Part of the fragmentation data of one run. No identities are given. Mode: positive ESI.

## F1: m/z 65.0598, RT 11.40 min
52.3053 → 85
52.3208 → 96
53.1719 → 92
60.4475 → 95
61.8605 → 100

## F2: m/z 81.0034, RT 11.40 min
63.0066 → 36
64.0145 → 9
65.9937 → 100

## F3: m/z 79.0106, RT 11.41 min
61.0109 → 33
62.0187 → 9
63.9979 → 100

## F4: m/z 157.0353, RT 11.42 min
111.0806 → 5
119.0686 → 72
120.0764 → 100
129.0701 → 7
142.0778 → 8

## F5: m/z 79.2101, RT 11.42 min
61.0108 → 34
62.0186 → 8
63.9979 → 100

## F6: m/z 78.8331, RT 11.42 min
61.0108 → 35
62.0187 → 8
63.9979 → 100

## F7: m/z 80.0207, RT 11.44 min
62.0104 → 8
62.0142 → 21
63.0181 → 2
63.0220 → 5
63.9979 → 34
64.9975 → 23
65.0011 → 29
80.0217 → 37
80.0245 → 100

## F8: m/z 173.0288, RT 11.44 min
116.9663 → 6
130.9820 → 9
141.0103 → 7
144.9976 → 10
156.9977 → 6
159.0133 → 100
173.0291 → 10

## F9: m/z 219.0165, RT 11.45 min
130.9820 → 7
144.9977 → 28
159.0134 → 100
173.0291 → 10
219.0168 → 12

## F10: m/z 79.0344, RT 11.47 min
61.0108 → 34
62.0187 → 8
63.9979 → 100

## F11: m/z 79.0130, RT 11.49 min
61.0109 → 33
62.0187 → 8
63.9979 → 100

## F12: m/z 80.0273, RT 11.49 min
62.0104 → 8
62.0142 → 21
63.0181 → 2
63.0220 → 5
63.9979 → 35
64.9975 → 23
65.0012 → 30
80.0246 → 100

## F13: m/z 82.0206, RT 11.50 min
64.0100 → 21
65.0179 → 5
65.9938 → 34
66.9971 → 27
82.0206 → 100

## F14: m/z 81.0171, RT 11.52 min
63.0067 → 21
64.0145 → 5
65.9937 → 60
81.0172 → 100

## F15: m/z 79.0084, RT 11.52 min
61.0109 → 33
62.0187 → 8
63.9979 → 100

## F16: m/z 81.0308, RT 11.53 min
63.0066 → 35
64.0145 → 8
65.9937 → 100

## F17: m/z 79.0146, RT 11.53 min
61.0109 → 34
62.0187 → 8
63.9979 → 100

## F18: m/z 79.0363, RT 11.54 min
61.0109 → 34
62.0187 → 9
63.9979 → 100

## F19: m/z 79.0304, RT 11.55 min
61.0108 → 34
62.0187 → 8
63.9979 → 100

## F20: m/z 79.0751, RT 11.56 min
61.0108 → 34
62.0187 → 8
63.9979 → 100

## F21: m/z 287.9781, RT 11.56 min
72.0808 → 5
163.9588 → 5
209.1076 → 38
257.0745 → 100
270.1118 → 5
270.1312 → 10
270.1490 → 5

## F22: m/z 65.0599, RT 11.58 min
63.9935 → 3
64.9859 → 100
64.9973 → 31
65.0013 → 42
65.0224 → 2
65.0388 → 8

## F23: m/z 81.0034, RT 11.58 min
63.0066 → 36
64.0145 → 9
65.9937 → 100

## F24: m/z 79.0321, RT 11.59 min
61.0109 → 34
62.0187 → 8
63.9979 → 100

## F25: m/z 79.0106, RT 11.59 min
61.0109 → 34
62.0187 → 9
63.9979 → 100

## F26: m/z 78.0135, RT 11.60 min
61.0109 → 17
62.9901 → 100
63.9979 → 40
78.0135 → 29

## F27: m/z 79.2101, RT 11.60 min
61.0109 → 33
62.0187 → 9
63.9979 → 100

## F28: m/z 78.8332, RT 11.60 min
61.0109 → 34
62.0187 → 9
63.9979 → 100

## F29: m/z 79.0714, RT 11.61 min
61.0108 → 35
62.0187 → 8
63.9979 → 100

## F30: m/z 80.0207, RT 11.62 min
62.0103 → 8
62.0142 → 22
63.0181 → 2
63.0220 → 5
63.9979 → 36
64.9974 → 24
65.0012 → 30
80.0216 → 38
80.0246 → 100

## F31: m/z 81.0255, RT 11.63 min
63.0066 → 35
64.0144 → 8
65.9937 → 100

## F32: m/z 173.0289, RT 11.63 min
111.0442 → 5
116.9663 → 5
130.9820 → 8
144.9977 → 10
155.0704 → 5
156.9977 → 6
159.0133 → 100
173.0291 → 10

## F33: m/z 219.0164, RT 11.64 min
130.9820 → 8
144.9976 → 29
159.0133 → 100
173.0290 → 9
219.0168 → 11

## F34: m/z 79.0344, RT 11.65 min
61.0108 → 34
62.0186 → 8
63.9979 → 100

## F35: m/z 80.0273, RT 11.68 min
62.0103 → 8
62.0141 → 22
63.0181 → 2
63.0220 → 5
63.9979 → 35
64.9975 → 24
65.0011 → 29
80.0245 → 100

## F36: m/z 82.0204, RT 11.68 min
64.0100 → 22
65.0178 → 5
65.9937 → 33
66.9971 → 28
82.0205 → 100

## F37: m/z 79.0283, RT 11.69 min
61.0108 → 34
62.0187 → 8
63.9979 → 100

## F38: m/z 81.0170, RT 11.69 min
63.0066 → 21
64.0145 → 5
65.9937 → 60
81.0171 → 100

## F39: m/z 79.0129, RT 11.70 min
61.0109 → 34
62.0187 → 8
63.9979 → 100

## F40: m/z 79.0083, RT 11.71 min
61.0108 → 34
62.0187 → 8
63.9979 → 100

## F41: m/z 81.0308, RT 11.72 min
63.0066 → 36
64.0145 → 8
65.9937 → 100

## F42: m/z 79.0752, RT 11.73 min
61.0108 → 34
62.0186 → 8
63.9979 → 100

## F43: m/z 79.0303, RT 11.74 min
61.0108 → 34
62.0186 → 8
63.9979 → 100

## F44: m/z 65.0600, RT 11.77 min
57.5602 → 98
60.2204 → 86
60.9109 → 100
61.2503 → 85

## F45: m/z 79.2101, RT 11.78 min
61.0108 → 34
62.0187 → 8
63.9979 → 100

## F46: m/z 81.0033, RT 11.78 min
63.0066 → 36
64.0145 → 9
65.9937 → 100

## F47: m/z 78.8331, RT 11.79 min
61.0109 → 34
62.0187 → 8
63.9979 → 100

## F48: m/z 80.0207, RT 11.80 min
62.0103 → 8
62.0141 → 22
63.0181 → 2
63.0220 → 5
63.9979 → 36
64.9974 → 24
65.0011 → 29
80.0217 → 36
80.0245 → 100

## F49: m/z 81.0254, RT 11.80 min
63.0066 → 36
64.0145 → 8
65.9937 → 100

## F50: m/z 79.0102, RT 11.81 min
61.0109 → 34
62.0187 → 8
63.9979 → 100

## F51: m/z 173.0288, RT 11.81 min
111.0442 → 5
116.9663 → 5
130.9820 → 9
144.9976 → 9
155.0704 → 5
156.9977 → 6
159.0133 → 100
173.0291 → 11

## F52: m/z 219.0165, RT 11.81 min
130.9820 → 7
144.9976 → 28
159.0133 → 100
173.0290 → 11
219.0168 → 12

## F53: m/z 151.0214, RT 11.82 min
72.9372 → 3
88.9686 → 4
90.9478 → 8
102.9479 → 3
104.9635 → 38
118.9792 → 10
122.9741 → 17
123.0264 → 20
136.9897 → 11
151.0214 → 100

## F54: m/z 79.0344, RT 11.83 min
61.0108 → 34
62.0187 → 8
63.9979 → 100

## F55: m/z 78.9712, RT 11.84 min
61.0108 → 34
62.0186 → 8
63.9978 → 100

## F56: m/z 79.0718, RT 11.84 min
61.0108 → 34
62.0186 → 8
63.9979 → 100

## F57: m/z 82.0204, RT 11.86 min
64.0100 → 23
65.0178 → 5
65.9937 → 34
66.9971 → 28
82.0205 → 100

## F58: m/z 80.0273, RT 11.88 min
62.0103 → 8
62.0141 → 22
63.0181 → 2
63.0220 → 5
63.9979 → 36
64.9974 → 23
65.0011 → 30
80.0245 → 100

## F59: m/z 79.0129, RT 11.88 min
61.0108 → 34
62.0186 → 9
63.9978 → 100

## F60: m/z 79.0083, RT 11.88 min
61.0108 → 33
62.0187 → 9
63.9979 → 100

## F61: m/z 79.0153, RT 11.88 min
61.0109 → 34
62.0187 → 9
63.9979 → 100

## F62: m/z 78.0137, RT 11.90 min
61.0109 → 17
62.9901 → 100
63.9979 → 40
78.0135 → 32

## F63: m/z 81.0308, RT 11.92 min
63.0066 → 36
64.0144 → 8
65.9937 → 100

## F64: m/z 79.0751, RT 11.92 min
61.0109 → 34
62.0187 → 8
63.9979 → 100

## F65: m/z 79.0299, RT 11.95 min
61.0108 → 34
62.0187 → 8
63.9979 → 100

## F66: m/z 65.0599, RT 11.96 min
54.9744 → 100

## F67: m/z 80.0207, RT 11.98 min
62.0103 → 8
62.0141 → 22
63.0180 → 2
63.0220 → 5
63.9979 → 36
64.9974 → 23
65.0011 → 30
80.0216 → 38
80.0244 → 100

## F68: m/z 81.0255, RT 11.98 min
63.0066 → 36
64.0144 → 9
65.9937 → 100

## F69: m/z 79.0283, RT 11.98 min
61.0108 → 34
62.0186 → 8
63.9979 → 100

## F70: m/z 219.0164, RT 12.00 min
130.9820 → 8
144.9977 → 29
159.0134 → 100
173.0291 → 12
187.0757 → 4
219.0168 → 11

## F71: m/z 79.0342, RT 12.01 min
61.0109 → 34
62.0187 → 8
63.9979 → 100

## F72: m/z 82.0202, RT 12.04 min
64.0100 → 21
65.0178 → 5
65.9937 → 33
66.9971 → 26
82.0205 → 100

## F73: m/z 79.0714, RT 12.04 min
61.0109 → 33
62.0187 → 8
63.9979 → 100

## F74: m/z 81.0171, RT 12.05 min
63.0066 → 22
64.0145 → 5
65.9937 → 60
81.0171 → 100

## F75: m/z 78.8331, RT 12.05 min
61.0108 → 34
62.0187 → 8
63.9979 → 100

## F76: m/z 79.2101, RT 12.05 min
61.0108 → 34
62.0187 → 8
63.9979 → 100

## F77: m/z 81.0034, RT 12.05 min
63.0066 → 36
64.0145 → 9
65.9937 → 100

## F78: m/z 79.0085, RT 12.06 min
61.0108 → 33
62.0187 → 8
63.9979 → 100

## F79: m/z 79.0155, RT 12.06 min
61.0109 → 33
62.0187 → 8
63.9979 → 100

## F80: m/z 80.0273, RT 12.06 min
62.0103 → 8
62.0142 → 21
63.0181 → 2
63.0220 → 5
63.9979 → 35
64.9974 → 23
65.0011 → 29
80.0246 → 100

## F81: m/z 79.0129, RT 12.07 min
61.0108 → 34
62.0187 → 9
63.9979 → 100

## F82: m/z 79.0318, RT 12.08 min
61.0109 → 33
62.0187 → 8
63.9979 → 100

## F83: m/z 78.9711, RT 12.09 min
61.0108 → 34
62.0187 → 9
63.9979 → 100

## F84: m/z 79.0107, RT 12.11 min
61.0108 → 34
62.0187 → 8
63.9979 → 100

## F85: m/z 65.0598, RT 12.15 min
51.9339 → 76
53.0025 → 100
53.3831 → 77

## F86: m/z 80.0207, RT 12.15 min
62.0104 → 8
62.0142 → 22
63.0181 → 2
63.0220 → 5
63.9979 → 36
64.9974 → 24
65.0012 → 30
80.0217 → 37
80.0246 → 100

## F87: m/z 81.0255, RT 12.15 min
63.0066 → 36
64.0145 → 9
65.9937 → 100

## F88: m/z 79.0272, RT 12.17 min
61.0109 → 33
62.0187 → 9
63.9979 → 100

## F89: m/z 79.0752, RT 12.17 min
61.0109 → 34
62.0187 → 9
63.9979 → 100

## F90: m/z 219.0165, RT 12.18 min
130.9820 → 7
144.9977 → 27
159.0134 → 100
173.0291 → 11
219.0169 → 12

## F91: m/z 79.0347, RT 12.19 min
61.0108 → 33
62.0186 → 8
63.9979 → 100

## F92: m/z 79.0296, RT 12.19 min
61.0109 → 34
62.0187 → 9
63.9979 → 100

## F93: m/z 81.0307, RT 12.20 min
63.0066 → 37
64.0145 → 9
65.9937 → 100

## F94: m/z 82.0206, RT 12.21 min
64.0100 → 21
65.0178 → 5
65.9937 → 33
66.9971 → 28
82.0206 → 100

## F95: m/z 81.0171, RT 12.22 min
63.0067 → 21
64.0145 → 5
65.9937 → 60
81.0172 → 100

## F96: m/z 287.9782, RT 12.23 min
150.9511 → 29
163.9595 → 32
165.9382 → 34
183.9491 → 30
209.9646 → 44
241.9941 → 19
242.1182 → 23
246.0415 → 22
270.1117 → 100
270.1497 → 57

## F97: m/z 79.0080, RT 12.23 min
61.0109 → 34
62.0187 → 8
63.9979 → 100

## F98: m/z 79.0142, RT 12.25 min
61.0109 → 35
62.0187 → 8
63.9979 → 100

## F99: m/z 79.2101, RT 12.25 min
61.0109 → 34
62.0187 → 8
63.9979 → 100

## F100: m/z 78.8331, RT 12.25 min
61.0109 → 33
62.0187 → 8
63.9979 → 100

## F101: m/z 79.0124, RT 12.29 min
61.0108 → 34
62.0187 → 8
63.9979 → 100

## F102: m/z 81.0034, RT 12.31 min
63.0066 → 35
64.0144 → 8
65.9937 → 100

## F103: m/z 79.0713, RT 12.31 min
61.0108 → 34
62.0186 → 9
63.9979 → 100

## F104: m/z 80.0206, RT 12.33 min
62.0103 → 9
62.0142 → 22
63.0181 → 2
63.0220 → 5
63.9979 → 36
64.9974 → 24
65.0012 → 30
80.0216 → 39
80.0246 → 100

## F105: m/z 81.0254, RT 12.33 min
63.0066 → 35
64.0144 → 8
65.9937 → 100

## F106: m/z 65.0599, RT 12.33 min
58.3047 → 100

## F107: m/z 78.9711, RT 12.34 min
61.0108 → 34
62.0186 → 9
63.9979 → 100

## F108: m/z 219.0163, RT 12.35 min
130.9820 → 7
144.9976 → 30
159.0133 → 100
173.0290 → 11
201.1023 → 7
219.0167 → 12

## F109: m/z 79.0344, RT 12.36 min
61.0108 → 34
62.0187 → 8
63.9979 → 100

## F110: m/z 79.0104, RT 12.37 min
61.0108 → 34
62.0187 → 8
63.9979 → 100

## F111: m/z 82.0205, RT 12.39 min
64.0100 → 22
65.0178 → 5
65.9937 → 32
66.9971 → 27
82.0205 → 100

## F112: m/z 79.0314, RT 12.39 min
61.0109 → 33
62.0187 → 8
63.9979 → 100

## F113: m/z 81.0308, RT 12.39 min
63.0066 → 35
64.0144 → 9
65.9937 → 100

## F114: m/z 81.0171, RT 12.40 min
63.0066 → 21
64.0145 → 5
65.9937 → 60
81.0171 → 100

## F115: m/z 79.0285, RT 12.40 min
61.0108 → 34
62.0187 → 8
63.9979 → 100

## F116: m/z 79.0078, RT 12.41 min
61.0109 → 33
62.0187 → 8
63.9979 → 100

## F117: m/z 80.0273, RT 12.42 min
62.0103 → 8
62.0142 → 22
63.0181 → 2
63.0220 → 5
63.9979 → 35
64.9974 → 23
65.0012 → 29
80.0246 → 100

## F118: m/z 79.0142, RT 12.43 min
61.0109 → 34
62.0187 → 8
63.9979 → 100

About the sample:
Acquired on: Q Exactive HF
Study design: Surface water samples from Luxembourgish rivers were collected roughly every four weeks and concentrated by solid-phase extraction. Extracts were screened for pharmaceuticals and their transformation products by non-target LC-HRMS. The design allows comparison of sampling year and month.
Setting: river, Luxembourg monitoring
Material: river surface water
Extract: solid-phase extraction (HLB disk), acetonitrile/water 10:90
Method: LC-HRMS Q Exactive HF, positive mode
Project: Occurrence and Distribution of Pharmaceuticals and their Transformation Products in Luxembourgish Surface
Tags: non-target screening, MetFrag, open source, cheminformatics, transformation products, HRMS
